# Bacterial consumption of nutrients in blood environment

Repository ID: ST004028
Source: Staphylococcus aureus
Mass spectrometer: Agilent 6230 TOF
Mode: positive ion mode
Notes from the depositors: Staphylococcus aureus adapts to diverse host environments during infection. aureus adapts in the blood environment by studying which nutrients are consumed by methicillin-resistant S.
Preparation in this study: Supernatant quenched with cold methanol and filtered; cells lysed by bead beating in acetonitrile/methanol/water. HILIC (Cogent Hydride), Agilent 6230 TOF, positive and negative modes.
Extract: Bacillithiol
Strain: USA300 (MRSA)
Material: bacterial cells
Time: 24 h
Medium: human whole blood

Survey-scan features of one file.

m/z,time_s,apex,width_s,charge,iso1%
286.276,9,1.0e4,17,-,-
144.118,13,1.1e4,8,-,-
881.333,14,1.4e4,11,-,-
197.117,14,7.9e3,42,-,-
458.369,15,1.0e4,45,-,-
403.222,17,8.4e3,9,-,-
369.275,18,9.3e3,10,-,-
556.430,18,8.7e3,16,-,-
371.271,19,9.1e3,19,-,-
241.115,19,8.0e3,16,-,-
295.156,23,1.0e4,33,-,-
488.366,23,8.0e3,10,-,-
293.179,25,9.2e3,38,-,-
407.339,25,8.6e3,14,-,-
413.311,26,1.4e4,10,-,-
488.372,27,8.6e3,8,-,-
381.207,30,8.1e3,14,-,-
405.115,33,1.4e4,32,-,-
341.267,33,1.1e4,6,-,-
341.271,34,1.1e4,8,-,-
164.095,34,8.5e3,9,-,-
497.275,34,8.3e3,15,-,-
483.286,34,8.3e3,6,-,-
556.433,35,9.2e3,12,-,-
580.338,36,9.4e3,17,-,-
452.390,36,8.1e3,5,-,-
174.134,37,1.0e4,28,-,-
125.089,37,9.8e3,31,-,-
256.181,38,1.0e4,32,-,-
286.275,39,9.9e3,37,-,-
547.380,39,8.3e3,28,-,-
140.076,40,1.2e4,32,-,-
197.157,40,9.4e3,42,-,-
466.335,41,8.5e3,23,-,-
403.229,42,8.9e3,23,-,-
381.210,44,8.3e3,7,-,-
289.992,45,9.9e3,10,-,-
556.442,45,9.0e3,19,-,-
488.369,45,8.8e3,14,-,-
438.031,45,8.5e3,7,-,-
264.938,46,9.3e3,10,-,-
248.963,47,1.4e4,11,-,-
365.176,48,1.2e4,13,-,-
454.005,48,9.3e3,7,-,-
426.211,48,9.3e3,5,-,-
813.684,49,9.6e3,10,-,-
223.088,49,8.8e3,6,-,-
447.339,50,2.6e4,9,-,-
448.336,50,8.9e3,9,-,-
667.692,50,8.8e3,12,-,-
403.236,50,8.5e3,8,-,-
419.308,50,8.5e3,29,-,-
271.040,50,8.2e3,10,-,-
249.110,51,8.1e3,8,-,-
881.358,52,1.4e4,35,1,49
241.113,52,1.1e4,7,-,-
385.165,53,1.1e4,7,-,-
232.032,53,1.0e4,11,-,-
881.278,54,1.5e4,31,1,47
644.552,54,1.3e4,22,-,-
483.287,54,1.2e4,17,-,-
291.972,54,1.0e4,10,-,-
538.340,55,4.9e4,4,-,-
538.391,55,3.7e4,11,-,-
539.353,55,2.0e4,10,-,-
540.337,55,1.3e4,36,-,-
745.601,55,1.2e4,8,-,-
497.286,55,9.8e3,10,-,-
558.077,55,7.9e3,10,-,-
607.350,56,1.1e4,9,-,-
746.595,56,8.0e3,4,-,-
518.350,58,5.3e4,10,-,-
488.317,59,3.2e4,4,-,-
528.329,59,1.7e4,5,-,-
467.235,59,1.5e4,7,-,-
108.081,59,1.1e4,9,-,-
718.352,60,5.3e4,11,1,37
505.342,60,4.5e4,7,-,-
695.352,60,4.4e4,5,-,-
766.464,60,3.7e4,6,1,51
638.325,60,3.7e4,5,-,-
660.312,60,3.6e4,13,1,38
701.338,60,2.9e4,10,-,-
654.338,60,2.7e4,6,1,49
700.318,60,1.8e4,4,-,-
525.264,60,1.6e4,11,-,-
448.349,60,1.5e4,6,-,-
560.400,60,1.4e4,5,-,-
175.038,60,1.3e4,9,-,-
285.104,60,1.2e4,5,-,-
491.372,61,3.6e4,5,-,-
796.533,61,3.5e4,6,1,71
174.136,61,3.0e4,9,-,-
407.332,61,2.9e4,18,-,-
615.464,61,2.8e4,5,-,-
633.457,61,2.5e4,6,-,-
467.374,61,2.5e4,6,-,-
577.483,61,2.0e4,6,-,-
401.130,61,1.7e4,24,-,-
631.443,61,1.4e4,4,-,-
299.262,62,5.4e4,6,-,-
394.294,62,5.3e4,6,-,-
281.253,62,4.7e4,9,-,-
459.314,62,4.2e4,9,-,-
561.410,62,4.1e4,5,-,-
465.371,62,3.9e4,6,-,-
489.351,62,3.4e4,5,-,-
507.358,62,3.4e4,5,-,-
531.377,62,3.3e4,8,-,-
421.353,62,3.3e4,13,-,-
409.327,62,2.8e4,6,-,-
559.396,62,2.3e4,5,-,-
635.464,62,2.2e4,6,-,-
557.389,62,2.1e4,5,-,-
721.496,62,1.9e4,8,-,-
577.394,62,1.7e4,7,-,-
113.130,62,1.6e4,5,-,-
376.262,63,4.1e4,5,-,-
394.349,63,4.0e4,7,-,-
423.234,63,3.9e4,6,-,-
422.308,63,3.9e4,6,-,-
239.233,63,3.6e4,6,-,-
284.288,63,3.5e4,5,-,-
743.461,63,3.4e4,5,-,-
333.300,63,3.2e4,12,-,-
503.338,63,3.1e4,6,-,-
306.251,63,2.9e4,6,-,-
463.361,63,2.9e4,6,-,-
311.298,63,2.8e4,5,-,-
361.238,63,2.7e4,10,-,-
310.313,63,2.6e4,9,-,-
175.120,63,2.5e4,5,-,-
602.471,63,2.5e4,8,-,-
193.153,63,2.2e4,8,-,-
71.084,63,1.9e4,7,-,-
456.315,63,1.9e4,4,-,-
464.352,63,1.7e4,6,-,-
298.276,63,1.5e4,11,-,-
173.086,64,5.4e4,4,-,-
266.288,64,5.1e4,8,-,-
123.098,64,4.6e4,8,-,-
253.289,64,4.3e4,7,-,-
291.218,64,4.2e4,5,-,-
225.221,64,3.9e4,4,-,-
225.146,64,3.7e4,6,-,-
219.179,64,3.5e4,6,-,-
223.203,64,3.2e4,7,-,-
200.183,64,3.0e4,11,-,-
170.060,64,2.8e4,6,-,-
233.178,64,2.3e4,6,-,-
400.303,64,2.3e4,10,-,-
457.321,64,2.0e4,4,-,-
349.289,64,2.0e4,5,-,-
726.465,64,1.9e4,21,-,-
685.441,64,1.8e4,18,-,-
378.329,64,1.6e4,12,-,-
294.315,64,1.4e4,6,-,-
253.184,65,5.0e4,8,-,-
275.254,65,3.2e4,5,-,-
243.208,65,3.0e4,4,-,-
335.228,65,3.0e4,6,-,-
193.191,65,2.0e4,5,-,-
213.167,66,4.6e4,5,-,-
205.197,66,4.6e4,7,-,-
225.183,66,4.5e4,5,-,-
376.317,66,4.1e4,8,-,-
354.338,66,4.1e4,8,-,-
215.165,66,4.0e4,6,-,-
325.226,66,4.0e4,6,-,-
169.121,66,3.6e4,15,-,-
210.193,66,2.2e4,4,-,-
374.303,66,2.1e4,6,-,-
528.404,66,1.7e4,5,-,-
169.158,67,4.7e4,10,-,-
767.443,67,4.6e4,5,-,-
517.351,67,3.4e4,7,-,-
535.264,67,3.3e4,6,-,-
446.265,67,3.2e4,5,-,-
176.073,67,2.5e4,5,-,-
478.219,67,2.4e4,6,-,-
395.354,67,1.7e4,7,-,-
479.219,68,5.3e4,10,-,-
375.164,68,5.1e4,6,-,-
349.182,68,4.8e4,5,-,-
378.204,68,4.2e4,17,-,-
324.293,68,3.6e4,10,-,-
438.380,68,2.9e4,7,-,-
372.348,68,2.3e4,5,-,-
599.261,68,2.1e4,9,-,-
385.272,69,4.6e4,5,-,-
155.109,69,4.5e4,7,-,-
167.143,69,4.5e4,9,-,-
406.332,69,3.7e4,28,-,-
174.025,69,3.6e4,10,-,-
357.266,69,3.3e4,8,-,-
501.347,69,3.1e4,12,-,-
161.134,69,2.8e4,22,-,-
523.322,69,2.4e4,10,-,-
354.133,69,2.2e4,15,-,-
532.420,69,2.1e4,14,-,-
